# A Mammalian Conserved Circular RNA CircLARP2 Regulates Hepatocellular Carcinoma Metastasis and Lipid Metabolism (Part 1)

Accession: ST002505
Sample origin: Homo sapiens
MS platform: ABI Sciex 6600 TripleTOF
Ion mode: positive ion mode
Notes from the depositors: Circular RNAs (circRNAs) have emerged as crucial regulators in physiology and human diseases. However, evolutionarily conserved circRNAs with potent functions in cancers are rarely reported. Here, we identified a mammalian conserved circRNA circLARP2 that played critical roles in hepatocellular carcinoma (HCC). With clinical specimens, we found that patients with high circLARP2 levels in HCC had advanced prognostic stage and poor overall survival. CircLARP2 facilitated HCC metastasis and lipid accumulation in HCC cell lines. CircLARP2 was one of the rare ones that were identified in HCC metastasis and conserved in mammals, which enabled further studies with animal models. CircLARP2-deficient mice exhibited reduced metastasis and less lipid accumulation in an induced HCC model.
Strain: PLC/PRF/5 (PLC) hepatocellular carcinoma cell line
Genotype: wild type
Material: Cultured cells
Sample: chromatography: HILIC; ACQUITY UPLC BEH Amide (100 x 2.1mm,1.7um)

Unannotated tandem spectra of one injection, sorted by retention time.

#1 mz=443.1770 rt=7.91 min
- MAJOR, >40%: 70.0632 247.0844
- MODERATE, 10-40%: 98.0580 129.1004 136.0507 191.0557 213.0372 216.9044 226.1061 230.9366 231.0540 248.0750 315.1508 328.0984 328.1137 346.0297 346.1055 426.1346

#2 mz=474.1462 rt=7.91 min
- MAJOR, >40%: 173.0897
- MODERATE, 10-40%: 70.0644 184.0681 213.0823 130.0506 181.0928 182.0680 191.1042 197.0829 302.1315 313.0588 342.0938 377.1061 430.1938

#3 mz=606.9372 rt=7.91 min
- MAJOR, >40%: 314.9562
- MINOR, <10%: 70.0632 152.0570

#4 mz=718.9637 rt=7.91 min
- MAJOR, >40%: 314.9662 426.9879
- MODERATE, 10-40%: 314.9986 427.0344
- MINOR, <10%: 387.0298 492.8937 602.9770 648.9841

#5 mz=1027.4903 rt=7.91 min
- MAJOR, >40%: 795.4282 735.9507 795.4520 892.4814 1010.4896

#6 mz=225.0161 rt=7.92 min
- MAJOR, >40%: 90.0172
- MODERATE, 10-40%: 125.0736 136.0261 69.0390 88.0192 82.9949 90.0572 92.0484 109.0330 127.0331

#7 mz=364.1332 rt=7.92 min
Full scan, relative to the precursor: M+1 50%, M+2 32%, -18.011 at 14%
- MAJOR, >40%: 152.0552
- MODERATE, 10-40%: 102.0525 84.0403 106.0457 148.0566 189.0873 217.0762 135.0266
- MINOR, <10%: 60.0435 84.0506 97.0309 130.0457 199.0606 235.0957 241.0888 259.0973 70.0620 126.0467 152.1003 153.0567 171.0693 172.0614

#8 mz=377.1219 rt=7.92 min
- MAJOR, >40%: 165.1139 216.1062 84.0789 148.0839 165.1247 244.0894 244.1092
- MODERATE, 10-40%: 97.0295 130.0441 216.1186 297.1401 359.1244 360.0864

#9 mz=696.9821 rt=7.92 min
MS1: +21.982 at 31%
- MAJOR, >40%: 405.0068 97.0282
- MODERATE, 10-40%: 176.9994 274.9699 292.9715 307.0363 176.9882 372.9290 231.0390 355.0669 483.0289
- MINOR, <10%: 70.0609 130.0393 177.0200 179.0412 209.0402 227.0600 235.0160 257.0634 274.9932 307.0535 325.0334

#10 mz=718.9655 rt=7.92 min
- MAJOR, >40%: 314.9711 426.9908
- MODERATE, 10-40%: 718.9562
- MINOR, <10%: 425.6996 451.0108 588.9090 602.9528 648.9912 697.3428

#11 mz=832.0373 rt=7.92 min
- MAJOR, >40%: 428.0222
- MODERATE, 10-40%: 427.0140 427.9902 426.9733 426.9966
- MINOR, <10%: 832.0479 86.0971 427.9669 826.0435

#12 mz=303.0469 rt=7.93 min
- MAJOR, >40%: 98.9827 127.0379 97.0226 69.0320 85.0274 99.0498 123.0514 139.0369 151.0622
- MODERATE, 10-40%: 81.0263 84.0789 85.0468 93.0311 95.0520 97.0309 99.0568 103.0343 103.1228 115.0340 125.0736 127.0458 136.0573

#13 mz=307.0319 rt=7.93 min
- MAJOR, >40%: 97.0282 140.0096 140.0195 186.0140 186.0275 215.0499 243.0390
- MODERATE, 10-40%: 59.0611 112.0141 112.0275 116.0142 158.0285 197.0257 243.0236 261.0462

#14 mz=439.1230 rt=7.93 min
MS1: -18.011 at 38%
- MAJOR, >40%: 84.0609 97.0282 421.1136 147.1194 168.0811 239.1204 284.0545
- MODERATE, 10-40%: 70.0632 95.0561 209.0991 227.1024 239.0965 267.0401

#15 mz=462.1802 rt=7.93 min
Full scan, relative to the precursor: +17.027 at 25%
- MAJOR, >40%: 170.0563 241.0844 341.0238 444.1613 134.0356 183.0743 205.0851 212.1070 230.1087 240.0927 444.1968
- MODERATE, 10-40%: 72.0783 73.0418 84.0416 101.0711 102.0553 136.0671 147.0614 155.0782 187.0581 195.0818 205.0690

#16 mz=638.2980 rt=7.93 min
- MAJOR, >40%: 426.9762 70.0632
- MODERATE, 10-40%: 216.0174 296.9318 336.9438 346.0192 426.9995 492.2263 506.9440 509.1421

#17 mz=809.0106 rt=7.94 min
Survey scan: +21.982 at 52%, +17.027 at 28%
- MAJOR, >40%: 405.0181 97.0240
- MODERATE, 10-40%: 484.9889 484.9704 809.0160 97.0365 307.0363 501.0510 711.0130
- MINOR, <10%: 227.0748 274.9559 274.9745 274.9908 292.9763 307.0092 404.9587 485.0106 696.9866

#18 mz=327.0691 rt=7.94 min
- MAJOR, >40%: 98.9855
- MODERATE, 10-40%: 70.0644 88.0443 96.0424 97.0254 98.0302 112.0395 136.0606 165.0760 166.0615 206.0321 212.0683 229.1038 251.0475 327.0736

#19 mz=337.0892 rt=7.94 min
- MAJOR, >40%: 125.0784
- MODERATE, 10-40%: 108.0580 127.0569 204.9081 70.0632 112.0871 114.0955 124.9339 175.1033 175.1201 337.0858

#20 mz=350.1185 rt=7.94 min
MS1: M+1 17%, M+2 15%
- MAJOR, >40%: 60.0468
- MODERATE, 10-40%: 134.0422 130.0506 221.0696 84.0403 116.0355 126.0515 136.0606 171.0841 203.0677 217.0784 70.0632 88.0364 137.0525 137.0640 157.0567 185.0628 199.0706 221.0926
- MINOR, <10%: 44.0465 84.0506 98.9785

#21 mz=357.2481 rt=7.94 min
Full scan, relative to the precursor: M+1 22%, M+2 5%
- MAJOR, >40%: 357.2496 72.0831 84.0803 124.0778 242.1527
- MODERATE, 10-40%: 85.0378 87.0438 101.1065 129.1053 142.0757 152.0692 177.0276 179.0432 229.1336 237.0239 298.1755 340.1941

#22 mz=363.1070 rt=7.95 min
- MAJOR, >40%: 151.1003
- MODERATE, 10-40%: 134.0699 135.0577 136.0557 136.0836 150.0726 193.1065 202.0897 230.0961 283.1364 345.0999

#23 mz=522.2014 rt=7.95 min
- MAJOR, >40%: 190.0781 204.0822 126.0515 173.0509 173.0620 319.1374
- MODERATE, 10-40%: 170.0857 184.0644 186.0755 239.1205 273.1044 288.1165 344.0148 346.0586

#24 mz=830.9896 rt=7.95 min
- MAJOR, >40%: 426.9968
- MODERATE, 10-40%: 830.9786
- MINOR, <10%: 200.9307 329.0181 425.6679 427.0984 506.9537 506.9854 681.2910 700.9102 718.9453

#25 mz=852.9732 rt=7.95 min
- MAJOR, >40%: 448.9721 852.9722 528.9392
- MODERATE, 10-40%: 528.9554 528.9780 86.0880 426.9677 426.9823 528.8972 547.2021

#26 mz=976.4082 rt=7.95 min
- MAJOR, >40%: 976.4136
- MODERATE, 10-40%: 449.2282 528.2123
- MINOR, <10%: 449.2401 814.3450 879.0278 973.3643

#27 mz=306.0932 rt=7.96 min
- MAJOR, >40%: 46.0678 74.0070 74.0578 99.0429 130.0490 177.0220 227.1957

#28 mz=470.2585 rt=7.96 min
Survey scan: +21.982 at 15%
- MAJOR, >40%: 84.0803 470.2517
- MODERATE, 10-40%: 337.2174
- MINOR, <10%: 171.0786 209.1114 213.1173 298.0566 314.9613 324.0361 330.9351 337.2329 341.1018 342.1122 352.0602

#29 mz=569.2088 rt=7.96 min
- MAJOR, >40%: 70.0621 470.9406 569.2028 101.0683 231.0819 259.0884 293.1208 311.1151 440.1459 470.9650

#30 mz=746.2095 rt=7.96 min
- MAJOR, >40%: 746.2031
- MODERATE, 10-40%: 485.2770 512.2036 600.2681 728.2896

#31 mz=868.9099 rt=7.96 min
- MAJOR, >40%: 361.1486 362.1400 362.1534 429.0551 464.9462 866.4535 317.1497 318.1616 374.1540 866.3708
- MODERATE, 10-40%: 136.0672 259.0726 260.0597 317.1598 361.1246 374.1649 428.0341 429.0289 459.1166 460.1198 464.9189 544.9199

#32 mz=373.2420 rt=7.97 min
- MAJOR, >40%: 100.0805 260.0439 70.0644 84.0777 129.0973 162.0622 343.2074
- MODERATE, 10-40%: 58.0653 88.0668 96.0590 100.0706 128.0743 158.0905 170.0583 195.0584 209.1216 215.1346 226.1464 241.0846 245.1116 245.1248 245.1556

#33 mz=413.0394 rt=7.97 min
- MAJOR, >40%: 70.0633 243.0435 349.2289 192.9953 211.1178 237.1321 315.0537 333.7121
- MODERATE, 10-40%: 84.0378 84.0455 110.0670 112.0916 115.0763 130.0523 147.0683 147.0803 155.0853 192.9797 243.0216 244.0370 269.1340 272.1833

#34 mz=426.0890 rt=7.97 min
- MAJOR, >40%: 214.0847
- MODERATE, 10-40%: 186.0832 97.0255 114.0520 239.0728
- MINOR, <10%: 136.0590 136.0738 187.0717 196.0763 211.0770 265.0760 381.0708 426.0885 96.0411 169.0555 215.0686 237.0802 363.0553 408.0700 409.0641 126.0531 141.0675

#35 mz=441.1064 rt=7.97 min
- MAJOR, >40%: 97.0296 179.0413 134.0292 162.0068 186.0889 231.0350 286.0880 361.0446 361.0739

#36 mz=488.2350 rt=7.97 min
- MAJOR, >40%: 70.0656 199.1044 244.1577 373.1953 470.2305 488.2317 129.0989 136.0656 196.0763 238.8881 244.0787 357.0426 373.2332

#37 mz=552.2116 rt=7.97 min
- MAJOR, >40%: 220.0971 349.2000 423.0916
- MODERATE, 10-40%: 70.0609 87.0569 129.0973 148.0601 308.0543 348.1898 349.1423 349.1738 376.1764 538.2782

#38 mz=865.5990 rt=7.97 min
- MAJOR, >40%: 72.0783 86.0972 169.0976 189.1261 226.1104 283.1365 354.1833 372.1942 453.2312 524.2733 548.2415 554.2461 803.4545 863.3047

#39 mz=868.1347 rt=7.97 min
- MAJOR, >40%: 868.1422
- MODERATE, 10-40%: 428.0225 361.1327 259.0704 374.1541
- MINOR, <10%: 317.1398 72.0819 410.0139 548.2415 610.0823 72.0723 159.0814 189.1126 226.1168 315.1584 317.1498 330.0539 356.1218 374.1813 375.1632 441.1076 449.1628

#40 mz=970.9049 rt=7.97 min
- MAJOR, >40%: 685.3244 872.3124 614.2545 643.2695 756.3406 852.7262 854.9066 855.3955 868.1215 930.3597 961.9338 967.8658

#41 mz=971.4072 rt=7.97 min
- MAJOR, >40%: 962.8798 501.1646 572.1806 614.1779 643.2695 686.2996 855.3997 968.3992 969.2040

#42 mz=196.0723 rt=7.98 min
- MAJOR, >40%: 98.0984
- MODERATE, 10-40%: 70.0644
- MINOR, <10%: 98.9828 44.0512 56.0508 96.0824

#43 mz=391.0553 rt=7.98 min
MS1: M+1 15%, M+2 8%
- MAJOR, >40%: 162.0229 97.0241 76.0212 211.0566 179.0489 128.0187 100.0200 257.0568
- MODERATE, 10-40%: 116.0113 149.0209 154.0249 176.9958 84.0404 84.0854 129.1053 130.0859 172.0450 181.0570 189.0315 190.0549 193.0578 203.0337

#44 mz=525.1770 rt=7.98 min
- MAJOR, >40%: 120.0445 136.0541 296.9539 329.0054 426.9824
- MODERATE, 10-40%: 200.9128 214.0723 241.0868 343.1267 396.1005 396.1256 426.9592 427.0172 449.2432

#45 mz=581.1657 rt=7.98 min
- MAJOR, >40%: 70.0656 308.0715 452.1250 452.0981 563.1310 563.1643

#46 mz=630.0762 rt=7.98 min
- MAJOR, >40%: 426.9882 112.0514
- MODERATE, 10-40%: 112.0454 298.0470 427.0956 70.0633 86.0985 112.0603 182.0757 200.9228 213.0148 249.0410 328.9952 427.0579 427.1160 546.2691

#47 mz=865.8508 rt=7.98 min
- MAJOR, >40%: 72.0831 70.0680 101.0698 118.0849 354.1701 619.3078 767.9399

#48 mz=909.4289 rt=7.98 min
- MAJOR, >40%: 909.4421
- MODERATE, 10-40%: 72.0759 811.8890

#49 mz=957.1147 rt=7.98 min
- MAJOR, >40%: 806.0776 957.1064 806.1135
- MODERATE, 10-40%: 612.0623 788.0348 788.0782 402.1672 594.0906 673.3442 692.0322 752.3885 788.0546 806.0018 846.0875

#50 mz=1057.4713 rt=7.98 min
- MAJOR, >40%: 1057.4806 1057.5171 1057.4211 1057.3572 1057.5811 1057.6132
- MODERATE, 10-40%: 1057.6633 1057.7639 1057.7959 1057.9650

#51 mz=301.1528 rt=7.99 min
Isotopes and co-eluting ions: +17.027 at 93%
- MAJOR, >40%: 104.1071 70.0621 72.0831 89.0334 97.0283 184.0722 218.9314
- MODERATE, 10-40%: 85.0780 86.0946 129.1006 132.0745 146.0308 195.1174 218.9459

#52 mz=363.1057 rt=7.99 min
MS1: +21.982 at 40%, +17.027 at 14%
- MAJOR, >40%: 151.0935 230.0963
- MODERATE, 10-40%: 87.0491 130.0812 200.0853 218.0922 229.1040 247.1157 310.0530

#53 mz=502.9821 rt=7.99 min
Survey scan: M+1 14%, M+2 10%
- MAJOR, >40%: 97.0269
- MODERATE, 10-40%: 241.0826
- MINOR, <10%: 69.0356 178.9437 259.1045 405.0188

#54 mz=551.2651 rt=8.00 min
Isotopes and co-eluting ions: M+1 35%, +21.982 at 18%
- MAJOR, >40%: 348.1927
- MODERATE, 10-40%: 147.1128 226.1127 234.1404 243.1401 243.1664 318.0742 331.1604
- MINOR, <10%: 129.0974 130.0812 177.0352 178.0407 226.1296 243.0372 244.0481 247.1179 266.0196 276.0199 313.1363 326.1800 421.0855 422.0838

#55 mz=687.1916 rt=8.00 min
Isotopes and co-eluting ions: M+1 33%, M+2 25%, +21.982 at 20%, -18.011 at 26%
- MAJOR, >40%: 355.0780 484.1174
- MODERATE, 10-40%: 409.0843 426.9740
- MINOR, <10%: 427.0001 484.1576 126.0469 177.0352 226.1169 235.0186 251.0990 283.0185 511.3267 532.7731 540.7723 567.1434 643.2593 661.3509 661.3726 681.4530

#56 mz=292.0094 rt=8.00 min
- MAJOR, >40%: 194.0256 194.0354 44.0512 70.0657 114.0566 114.0716
- MODERATE, 10-40%: 84.0765 97.0297 117.0626 128.0744 129.0719 140.0397 212.0357

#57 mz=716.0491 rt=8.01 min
- MAJOR, >40%: 136.0608 618.0674
- MODERATE, 10-40%: 70.0574 405.0103

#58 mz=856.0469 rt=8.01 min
- MAJOR, >40%: 216.1066 491.2610 70.0645 276.1460 276.1600 349.1110 452.0178 452.0387 660.3538 828.3849

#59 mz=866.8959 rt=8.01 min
- MAJOR, >40%: 866.9011 72.0784 129.0990 769.0858 856.4280

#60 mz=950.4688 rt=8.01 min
- MAJOR, >40%: 950.4759
- MODERATE, 10-40%: 241.0870 346.1269 417.1500 532.0890 853.4205 933.5092 948.7092
